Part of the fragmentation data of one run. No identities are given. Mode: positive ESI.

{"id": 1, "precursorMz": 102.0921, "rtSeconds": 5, "mzs": [60.0453,102.0892,60.0811,58.0658], "intensities": [10000,6377,587,257]}

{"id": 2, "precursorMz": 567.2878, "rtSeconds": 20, "mzs": [567.2871,217.1067,433.2068,173.0799,155.0691,558.7787,389.1791,477.2304,549.7714,261.1326], "intensities": [10000,7148,6309,4460,4128,2505,2168,2109,2053,1677]}

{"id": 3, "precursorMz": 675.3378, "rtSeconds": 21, "mzs": [675.3316,433.2061,217.1052,155.0704,389.1805,657.8191,649.3024,173.0792,666.8163,477.2282], "intensities": [10000,3058,2672,2266,1804,1725,1686,1586,1223,1210]}

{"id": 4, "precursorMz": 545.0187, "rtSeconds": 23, "mzs": [299.0086,545.0233,135.0023,463.0164,268.9940,216.9998,105.0034,462.9430,462.9855,186.9914], "intensities": [10000,9258,4563,2954,1158,959,790,780,780,766]}

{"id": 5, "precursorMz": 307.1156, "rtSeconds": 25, "mzs": [307.1142,164.9183,225.1115,265.1625,224.1429,88.1128,163.0423,265.1192,265.1928,263.0291], "intensities": [10000,912,817,443,370,302,253,242,242,241]}

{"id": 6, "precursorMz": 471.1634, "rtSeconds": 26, "mzs": [471.1677,263.0154,345.0266,359.0832,454.3123,411.3219,410.9613,374.9196,346.9298,306.8820], "intensities": [10000,1202,1094,540,486,462,462,441,424,399]}

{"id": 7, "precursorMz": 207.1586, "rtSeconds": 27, "mzs": [207.1569,73.0664,79.0531,131.1125,131.1022,189.0890,191.0072,189.1255,189.1430,147.0397], "intensities": [10000,7383,3530,3181,2954,1638,1235,1229,1229,1083]}

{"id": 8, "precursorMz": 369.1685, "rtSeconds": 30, "mzs": [369.1657,105.0702,309.1572,352.1867,155.0809,308.9583,197.1201,147.0430,121.0609,111.0409], "intensities": [10000,5029,768,615,521,512,486,441,421,384]}

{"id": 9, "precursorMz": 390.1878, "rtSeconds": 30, "mzs": [390.1909,355.2921,105.0712,106.0746,373.3263,355.2704,344.1511,201.1433,355.0805,216.9460], "intensities": [10000,3037,2859,2205,1533,1133,937,818,725,709]}

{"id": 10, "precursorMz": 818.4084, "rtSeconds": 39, "mzs": [415.2132,432.2367,818.4142,404.2042,387.1815,119.0848,281.1384,387.1608,135.0802,267.1254], "intensities": [10000,5015,3621,2217,1620,1229,690,558,352,343]}

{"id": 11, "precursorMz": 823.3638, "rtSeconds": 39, "mzs": [437.1919,823.3666,409.1624], "intensities": [10000,3794,2603]}

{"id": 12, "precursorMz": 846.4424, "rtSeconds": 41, "mzs": [415.2102,432.2358,846.4375,119.0855,281.1397,135.0790], "intensities": [10000,4316,2957,1032,547,227]}

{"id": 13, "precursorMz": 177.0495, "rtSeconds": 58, "mzs": [98.9768,149.0248,159.0314,158.9957,159.0488,160.0991,54.9913,99.0099,121.0267,118.0852], "intensities": [10000,4719,2795,2534,1951,1696,1127,898,794,672]}

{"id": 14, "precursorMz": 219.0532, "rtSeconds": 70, "mzs": [98.9759,159.0330,158.9954,203.1430,54.9897,119.0818,202.1142], "intensities": [10000,2805,2637,1061,793,302,255]}

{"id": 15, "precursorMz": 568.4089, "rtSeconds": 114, "mzs": [510.3549,184.0731,568.4074,492.3441], "intensities": [10000,1282,1233,598]}

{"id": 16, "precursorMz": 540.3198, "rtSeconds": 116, "mzs": [540.3185,104.1079,262.0837,523.4246,203.0071,510.3525,532.3376,489.2242,488.7610,402.0353], "intensities": [10000,1379,1060,630,549,443,410,338,311,294]}

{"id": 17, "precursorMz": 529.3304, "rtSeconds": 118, "mzs": [529.3290,492.3431,104.1077,499.7927,445.2030,327.2898,492.2758,162.9468,433.2047,240.0997], "intensities": [10000,1344,901,495,405,336,301,194,179,148]}

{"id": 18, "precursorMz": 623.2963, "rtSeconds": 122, "mzs": [623.2977,563.2770,507.2523,492.3449,104.1082,448.1759,504.2059,430.1661,297.0160,605.2823], "intensities": [10000,2422,1821,1014,765,378,258,213,134,121]}

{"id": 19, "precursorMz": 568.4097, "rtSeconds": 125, "mzs": [510.3564,568.4111,184.0729,492.3448,104.1075], "intensities": [10000,1448,1121,546,269]}

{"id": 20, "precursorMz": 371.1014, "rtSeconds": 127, "mzs": [355.0682,266.9985,371.1000,129.0553,250.9650,281.0529,73.0506,268.9734,329.8916,330.2402], "intensities": [10000,8818,4329,2688,1943,1884,1313,1164,1074,940]}

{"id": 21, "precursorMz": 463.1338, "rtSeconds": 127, "mzs": [281.0504,223.0642,207.0290,297.0802,355.0683,463.1363,371.1018,446.1256,342.0182,266.9974], "intensities": [10000,6528,4307,4299,3826,3757,3604,2517,2396,1879]}

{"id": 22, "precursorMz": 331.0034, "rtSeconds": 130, "mzs": [98.9851,331.0005,314.1458,176.9894,252.9950,149.0239,150.0259,91.0540,174.9934,254.9930], "intensities": [10000,8853,7314,5605,5552,3250,3154,2727,2520,2056]}

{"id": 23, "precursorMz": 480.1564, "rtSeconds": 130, "mzs": [281.0498,223.0627,297.0811,207.0316,463.1312,371.0993,355.0685,480.1555,445.1160,266.9987], "intensities": [10000,7676,5840,5483,5034,4419,3066,2294,1998,1425]}

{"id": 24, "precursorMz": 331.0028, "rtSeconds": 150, "mzs": [98.9845,331.0042,314.1487,176.9886,252.9950,149.0226,150.0273,91.0548,174.9892,206.0884], "intensities": [10000,9565,7646,5146,4858,3638,3311,3037,2449,2233]}

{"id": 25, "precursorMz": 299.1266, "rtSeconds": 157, "mzs": [186.9991,130.9375,299.1290,282.2788,243.0620,96.9525,238.9287,153.0157,281.2537,281.0506], "intensities": [10000,8037,5728,3835,3662,1779,1079,959,818,594]}

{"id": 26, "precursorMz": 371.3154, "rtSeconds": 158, "mzs": [129.0539,241.1816,354.3666,355.0694,147.0653,111.0444,101.0596,312.1747,354.3098,266.9997], "intensities": [10000,5817,5640,4471,4467,4343,4332,3529,3291,3060]}

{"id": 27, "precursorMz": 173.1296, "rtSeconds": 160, "mzs": [113.9510,154.9767,173.1267,131.0830,89.0356,69.9639,71.9431,155.0757,154.9302,112.9217], "intensities": [10000,8662,7139,6162,3569,1959,1814,1459,1037,957]}

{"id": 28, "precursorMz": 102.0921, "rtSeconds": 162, "mzs": [60.0479,102.0931,60.0842,58.0690], "intensities": [10000,6436,904,208]}

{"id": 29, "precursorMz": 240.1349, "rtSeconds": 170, "mzs": [240.1359,127.0861,85.0415,149.0181,198.1224,177.0505,164.0753,157.9503,198.0899,155.0824], "intensities": [10000,7056,3918,980,718,613,606,594,543,465]}

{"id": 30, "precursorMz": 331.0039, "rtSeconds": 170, "mzs": [98.9848,314.1473,331.0081,252.9966,150.0256,149.0225,91.0551,254.9957,176.9879,92.0589], "intensities": [10000,9219,7319,5903,5063,4756,3928,3052,2737,2274]}

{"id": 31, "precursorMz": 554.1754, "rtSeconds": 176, "mzs": [371.1009,355.0686,554.1750,223.0632,281.0511,266.9987,207.0323,537.1483,297.0820,519.1382], "intensities": [10000,7666,2683,2502,2125,2069,1038,846,538,483]}

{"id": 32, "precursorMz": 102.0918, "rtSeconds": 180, "mzs": [60.0478,102.0934,60.0840], "intensities": [10000,5645,583]}

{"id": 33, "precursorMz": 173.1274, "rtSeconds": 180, "mzs": [113.9522,154.9767,131.0818,173.1273,69.9634,156.0864,89.0356,71.9426,113.0690,115.0880], "intensities": [10000,7383,5557,3311,2791,2096,1998,1271,1019,857]}

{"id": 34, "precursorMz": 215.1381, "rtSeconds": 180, "mzs": [113.9513,154.9769,173.1299,174.0081,131.9623,131.0789,69.9608,154.9327,89.0348,141.9575], "intensities": [10000,6528,2888,1470,1229,970,802,645,626,518]}

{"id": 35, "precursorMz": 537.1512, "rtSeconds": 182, "mzs": [355.0693,371.0996,281.0526,416.0414,266.9962,223.0628,520.1362,504.1089,519.1124,282.0445], "intensities": [10000,8560,4385,3625,3423,3413,1621,1482,1447,1237]}

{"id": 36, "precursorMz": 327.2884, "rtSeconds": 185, "mzs": [327.2895,98.9845,174.9919,251.0006,215.0253,152.0614,310.2347,271.2650,251.0471,253.2504], "intensities": [10000,2561,1667,1489,417,330,278,271,256,169]}

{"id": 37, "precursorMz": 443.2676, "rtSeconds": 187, "mzs": [309.2101,443.2692,383.2469,323.2250], "intensities": [10000,8584,1508,398]}

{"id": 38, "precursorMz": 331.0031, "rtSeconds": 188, "mzs": [314.1473,98.9837,331.0013,149.0227,252.9947,91.0557,150.0273,176.9859,206.0858,205.0832], "intensities": [10000,9536,9380,6294,5371,4978,4856,4143,2932,2374]}

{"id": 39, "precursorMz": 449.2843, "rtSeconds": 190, "mzs": [367.2842,449.2841,389.2612,104.9901,315.2249,375.2377,59.0632,315.2372,366.2101,356.0670], "intensities": [10000,5698,2391,649,394,376,373,296,266,210]}

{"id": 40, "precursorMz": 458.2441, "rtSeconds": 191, "mzs": [458.2457,324.1846,327.2903,440.2317,205.9980,398.2269,322.1679,145.9790,113.9532,143.9623], "intensities": [10000,5024,2415,2042,1863,1692,667,484,265,220]}

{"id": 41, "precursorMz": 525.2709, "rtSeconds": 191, "mzs": [465.2512,525.2676,391.2134,213.0020,367.2789], "intensities": [10000,3516,1945,487,472]}

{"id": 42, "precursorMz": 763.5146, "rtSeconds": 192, "mzs": [763.5126,727.5417,653.5037,309.2106,635.4915,383.2490,401.2585,419.2225,690.4615,475.2930], "intensities": [10000,2424,1611,1400,1221,720,701,679,544,417]}

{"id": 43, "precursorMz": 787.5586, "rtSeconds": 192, "mzs": [787.5609,443.2670,727.5387,309.2093,635.4930,383.2462,401.2579,653.5115,695.5186,653.4862], "intensities": [10000,9312,3909,2866,1122,1013,609,557,358,268]}

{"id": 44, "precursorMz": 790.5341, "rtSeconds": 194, "mzs": [790.5294,446.2442,309.2085,383.2522,401.2567,727.5477,653.4870,635.4828], "intensities": [10000,5649,1676,701,391,316,216,131]}

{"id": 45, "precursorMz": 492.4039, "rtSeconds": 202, "mzs": [102.1284,492.4068,475.2956,363.1721,419.2367,307.1094,251.0461,391.2884,325.2154,149.0229], "intensities": [10000,6245,5537,4390,2671,1965,1216,627,505,476]}

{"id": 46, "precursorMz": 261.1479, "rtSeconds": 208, "mzs": [98.9764,140.0029,160.0346,159.0319,141.0043,158.9953,99.9786,201.0563,226.1845,140.9604], "intensities": [10000,3931,2900,2632,2443,2168,2042,1647,1193,1082]}

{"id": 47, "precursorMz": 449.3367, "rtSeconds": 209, "mzs": [449.3399,59.0632,389.0344,310.9826,407.2054,366.2017,328.9491,284.9781], "intensities": [10000,6045,338,173,148,141,133,124]}

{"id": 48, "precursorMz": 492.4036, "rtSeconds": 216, "mzs": [102.1283,492.4054,475.2948,363.1727,419.2359,307.1067,251.0467,391.2880,149.0228,101.1140], "intensities": [10000,6924,3115,2424,1493,1176,728,714,596,326]}

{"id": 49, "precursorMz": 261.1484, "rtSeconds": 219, "mzs": [98.9766,99.9783,158.9964,140.0002,141.0061,160.0010,201.0604,160.0359,159.0322,200.0605], "intensities": [10000,3518,2505,2382,2185,2158,2098,1619,1025,999]}

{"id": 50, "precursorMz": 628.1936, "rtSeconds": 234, "mzs": [371.1016,355.0706,628.1938,445.1199,223.0629,266.9986,281.0513,341.0187,429.0894,593.1594], "intensities": [10000,9209,7393,2961,2544,2112,1941,1871,1580,841]}

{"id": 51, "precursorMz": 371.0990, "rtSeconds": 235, "mzs": [355.0688,266.9977,371.0994,129.0555,250.9660,281.0513,73.0497,339.0500,310.8935,147.0623], "intensities": [10000,6479,6353,1785,1302,1194,1171,605,547,487]}

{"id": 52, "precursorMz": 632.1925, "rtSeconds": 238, "mzs": [632.1930,373.0987,357.0651,375.0980,359.0644,374.1000,358.0635,449.1118,597.1527,355.0712], "intensities": [10000,4971,4229,3250,3020,2434,1683,1660,1285,1244]}

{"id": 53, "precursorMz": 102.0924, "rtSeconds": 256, "mzs": [60.0476,102.0923,60.0835,58.0680], "intensities": [10000,5874,1060,248]}

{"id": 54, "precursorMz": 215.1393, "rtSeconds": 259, "mzs": [113.9506,154.9764,173.1283,131.0845,69.9636,131.9606,154.9966,215.1412,89.0349,154.9325], "intensities": [10000,8442,4111,1714,1204,1182,1053,1031,884,811]}

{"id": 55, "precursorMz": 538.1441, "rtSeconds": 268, "mzs": [281.0506,223.0633,538.1461,207.0317,521.1154,299.0618,503.1116,297.0809,415.0338,505.0953], "intensities": [10000,7773,5249,4656,4146,1740,1069,972,593,410]}

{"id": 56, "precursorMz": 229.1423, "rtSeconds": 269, "mzs": [187.1420,127.9538,229.1455,129.0528,127.0905,169.0832,169.1190,147.1109,170.9669,95.9630], "intensities": [10000,9820,6635,5189,4324,4277,3563,3325,2866,2864]}

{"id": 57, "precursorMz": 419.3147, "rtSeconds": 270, "mzs": [419.3111,149.0229,293.1818,71.0894,275.1523,57.0736,127.1464,85.0998,298.9614,121.0294], "intensities": [10000,7627,2441,1037,901,740,693,658,370,333]}

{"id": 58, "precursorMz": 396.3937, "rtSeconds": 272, "mzs": [338.3430,59.0631,396.3975,303.3099,321.3151,101.0586,203.1070], "intensities": [10000,8164,7842,2401,1719,1687,683]}

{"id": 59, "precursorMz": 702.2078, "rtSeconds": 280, "mzs": [702.2137,355.0700,371.1021,429.0906,445.1198,341.0172,281.0518,223.0634,667.1786,266.9993], "intensities": [10000,4780,4624,3489,3401,2371,1560,1167,1113,1013]}

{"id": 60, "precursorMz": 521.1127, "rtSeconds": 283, "mzs": [281.0525,460.8705,400.9790,207.0312,338.8847,223.0703,398.8930,503.0966,382.8178,326.9660], "intensities": [10000,5021,4918,4627,3876,3667,2920,2623,2517,2114]}

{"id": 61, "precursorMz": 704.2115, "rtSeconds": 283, "mzs": [704.2058,357.0669,373.0984,447.1177,431.0855,355.0704,371.1005,669.1760,343.0154,356.0704], "intensities": [10000,2175,1973,1926,1843,1619,1541,1209,1046,1005]}

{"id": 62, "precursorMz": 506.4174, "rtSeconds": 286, "mzs": [506.4175,88.1134,116.1454,429.1180,419.2662,377.1792,471.2017,88.0759,489.3138], "intensities": [10000,7988,568,312,308,293,245,177,167]}

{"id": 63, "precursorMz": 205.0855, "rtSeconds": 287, "mzs": [85.0014,149.0289,128.9552,170.0833,85.0093], "intensities": [10000,8832,4108,2358,1667]}

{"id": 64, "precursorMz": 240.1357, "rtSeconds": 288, "mzs": [240.1353,127.0867,85.0398,149.0202,177.0535,164.0806,198.0938,198.1555,195.1290,198.1190], "intensities": [10000,5415,1775,1270,1115,905,497,459,455,382]}

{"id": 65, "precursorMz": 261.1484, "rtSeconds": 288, "mzs": [98.9754,140.0021,160.0004,158.9991,201.0618,201.0163,220.0525,99.9784,160.0332,200.0579], "intensities": [10000,5029,4988,4868,4258,4055,2546,2411,1964,1820]}

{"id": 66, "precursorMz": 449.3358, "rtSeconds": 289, "mzs": [59.0637,386.2457,350.3398,167.1755], "intensities": [10000,1146,728,503]}

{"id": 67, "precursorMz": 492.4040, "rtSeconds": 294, "mzs": [102.1284,492.4038,475.2984,363.1768,419.2337,307.1096,251.0480,149.0242,391.2906,100.1136], "intensities": [10000,6455,3240,2280,2070,1285,709,523,420,336]}

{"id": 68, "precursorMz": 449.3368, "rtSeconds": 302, "mzs": [449.3405,59.0635,389.0220,350.3162,328.9933,350.3344,283.1404,350.3518,432.3286,366.1599], "intensities": [10000,4817,417,286,256,242,237,198,147,135]}

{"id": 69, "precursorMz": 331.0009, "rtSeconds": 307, "mzs": [331.0036,98.9847,314.1466,149.0235,252.9983,176.9886,150.0265,91.0558,254.9923,174.9925], "intensities": [10000,8828,6187,4302,3892,3560,3137,2537,2136,1532]}

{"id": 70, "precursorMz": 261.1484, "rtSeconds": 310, "mzs": [98.9759,99.9790,139.9999,159.0339,159.9983,160.0363,158.9963,141.0025,201.0669,201.0218], "intensities": [10000,2551,2399,2152,1902,1881,1747,1685,1389,1317]}

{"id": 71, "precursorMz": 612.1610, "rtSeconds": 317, "mzs": [281.0513,355.0703,612.1646,297.0823,595.1373,223.0634,207.0324,299.0618,373.0810,266.9987], "intensities": [10000,6899,6255,5586,2253,2043,1202,822,654,617]}

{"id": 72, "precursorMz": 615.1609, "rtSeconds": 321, "mzs": [615.1608,283.0492,358.0693,282.0512,357.0675,598.1339,356.0715,284.0498,281.0514,299.0782], "intensities": [10000,3784,3784,3660,3179,2908,2883,2781,2537,2401]}

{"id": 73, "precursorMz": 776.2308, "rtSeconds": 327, "mzs": [776.2278,371.1010,355.0679,429.0869,445.1193,741.1934,281.0498,341.0179,503.1046,266.9982], "intensities": [10000,3367,3149,1733,1713,1436,1389,1328,1260,587]}

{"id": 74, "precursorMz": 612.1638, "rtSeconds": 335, "mzs": [612.1639,355.0691,281.0508,297.0825,595.1372,223.0632,371.0999,266.9968,207.0329,299.0677], "intensities": [10000,5933,5244,2698,2009,1807,1522,933,914,646]}

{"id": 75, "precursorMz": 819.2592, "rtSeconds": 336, "mzs": [819.2579,59.0657,714.9981,429.2392,759.0735,281.0459], "intensities": [10000,681,512,297,132,80]}

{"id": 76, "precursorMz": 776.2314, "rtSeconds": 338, "mzs": [776.2326,355.0670,371.1006,445.1185,429.0907,281.0512,503.1122,341.0190,741.1845,741.2149], "intensities": [10000,3240,2888,2006,1631,1394,1208,942,909,446]}

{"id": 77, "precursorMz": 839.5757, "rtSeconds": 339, "mzs": [579.5349,839.5721,822.5491], "intensities": [10000,1655,1077]}

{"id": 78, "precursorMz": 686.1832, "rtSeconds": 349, "mzs": [686.1832,355.0694,371.1002,281.0504,429.0869,266.9985,341.0168,223.0622,445.1188,297.0817], "intensities": [10000,7031,5547,1720,1293,1191,854,685,553,534]}

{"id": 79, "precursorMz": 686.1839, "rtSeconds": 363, "mzs": [686.1833,355.0702,371.1017,281.0505,266.9992,429.0886,223.0635,297.0813,207.0329,373.0800], "intensities": [10000,8877,7451,2147,1439,975,961,683,489,418]}

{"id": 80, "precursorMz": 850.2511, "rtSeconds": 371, "mzs": [850.2494,355.0698,371.1010,445.1190,815.2107,429.0874,341.0169,281.0513,503.1046,266.9984], "intensities": [10000,4431,3350,2063,1873,1812,1259,1173,681,517]}

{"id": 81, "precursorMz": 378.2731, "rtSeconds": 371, "mzs": [378.2739,369.2638,162.9456,264.2688,222.0188,256.9626,257.9649,118.9207,259.1510,104.1103], "intensities": [10000,2856,2576,1937,1483,1092,957,321,316,281]}

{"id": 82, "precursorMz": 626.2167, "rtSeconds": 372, "mzs": [626.2130,371.1033,355.0718,341.0170,267.0017,281.0478,445.1103,429.0844,445.1454,445.1249], "intensities": [10000,8721,7427,3721,2177,1960,1714,1278,685,663]}

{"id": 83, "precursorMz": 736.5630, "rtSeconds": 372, "mzs": [736.5626,534.5246,516.5134,707.0235,579.5330,696.4492,469.7947,294.2826,346.0129,469.8187], "intensities": [10000,886,778,707,381,229,158,137,131,105]}

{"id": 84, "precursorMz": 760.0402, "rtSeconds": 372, "mzs": [760.0386,579.5342,580.5355,716.5151,717.0243,715.4626,696.4769,184.0757,716.5538,581.4107], "intensities": [10000,7754,1144,528,369,350,254,218,172,166]}

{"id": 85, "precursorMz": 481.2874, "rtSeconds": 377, "mzs": [327.2879,463.2823,155.0093,407.2586,464.3752,253.2488], "intensities": [10000,5024,1212,417,334,246]}

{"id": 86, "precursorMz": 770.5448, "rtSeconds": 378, "mzs": [581.5407,580.5377,579.5321,753.5523], "intensities": [10000,2147,1746,1010]}

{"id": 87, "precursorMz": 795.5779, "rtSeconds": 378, "mzs": [579.5317,795.5737,778.5569,262.0499], "intensities": [10000,2664,1378,772]}

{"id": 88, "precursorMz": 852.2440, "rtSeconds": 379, "mzs": [852.2389,789.4924,792.4886,355.0609,579.5338,371.1056,281.0453,341.0256,817.2054,373.0893], "intensities": [10000,5381,3894,2605,2305,1681,1533,1296,1277,1274]}

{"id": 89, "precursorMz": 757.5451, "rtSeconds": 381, "mzs": [757.5525,579.5366,698.4725,579.5150,179.0284,601.5106,579.5765,574.4822,178.9710,429.2475], "intensities": [10000,1736,722,464,276,176,129,129,120,111]}

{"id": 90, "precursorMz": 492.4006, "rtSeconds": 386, "mzs": [102.1288,492.4039,475.2974,363.1658,307.1074,419.2450,419.2304,363.1866,475.3218,60.0842], "intensities": [10000,4307,3225,1702,1611,1085,953,945,676,493]}

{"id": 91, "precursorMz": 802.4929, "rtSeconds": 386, "mzs": [802.4924,715.4589,532.2284,445.1993,668.1533,532.2589,445.2348,222.0042], "intensities": [10000,6675,2517,2249,480,441,235,164]}

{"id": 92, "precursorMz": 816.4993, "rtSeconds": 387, "mzs": [816.5085,546.2579,786.5138,445.2007,784.4764,458.2288,445.2169,756.5479,721.4493,580.5360], "intensities": [10000,1416,738,639,536,256,219,132,128,115]}

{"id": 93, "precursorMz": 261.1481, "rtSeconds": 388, "mzs": [98.9772,160.0356,141.0009,140.0019,201.0557,159.0335,99.9788,159.9963,201.0236,158.9957], "intensities": [10000,3870,3113,2654,1752,1653,1595,1442,1375,1174]}

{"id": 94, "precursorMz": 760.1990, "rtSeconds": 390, "mzs": [760.2020,371.1017,355.0716,445.1212,429.0898,341.0195,281.0492,266.9989,223.0638,579.5330], "intensities": [10000,4023,3811,1550,1536,1278,888,630,478,452]}

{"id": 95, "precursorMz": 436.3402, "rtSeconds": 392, "mzs": [436.3465,149.0223,391.2841,167.0343,353.2204,419.3080,279.1586,315.9935,391.2992,353.1541], "intensities": [10000,8125,4683,2822,2076,1616,1582,1403,1353,1187]}

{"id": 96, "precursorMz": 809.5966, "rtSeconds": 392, "mzs": [579.5330,792.5765,722.4739], "intensities": [10000,1744,729]}

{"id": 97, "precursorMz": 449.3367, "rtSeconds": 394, "mzs": [59.0635,350.3333,389.0244,389.2104,389.1436,84.0860], "intensities": [10000,423,390,335,260,259]}

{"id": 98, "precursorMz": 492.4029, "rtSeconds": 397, "mzs": [102.1291,492.4052,475.2972,363.1733,419.2342,307.1086,251.0456,149.0226,60.0847], "intensities": [10000,5908,3550,2588,1755,878,721,361,226]}

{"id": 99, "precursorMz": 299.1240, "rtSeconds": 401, "mzs": [187.0003,130.9387,299.1279,243.0650,96.9528,153.0119,281.2528,238.9416,198.1110,282.1428], "intensities": [10000,7529,5918,3779,1367,689,459,453,344,328]}

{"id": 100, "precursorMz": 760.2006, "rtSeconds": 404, "mzs": [760.2014,371.1011,355.0699,429.0888,445.1210,341.0191,281.0508,266.9990,223.0631,297.0816], "intensities": [10000,4814,4736,1785,1771,1129,968,707,599,286]}

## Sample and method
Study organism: Homo sapiens
Project: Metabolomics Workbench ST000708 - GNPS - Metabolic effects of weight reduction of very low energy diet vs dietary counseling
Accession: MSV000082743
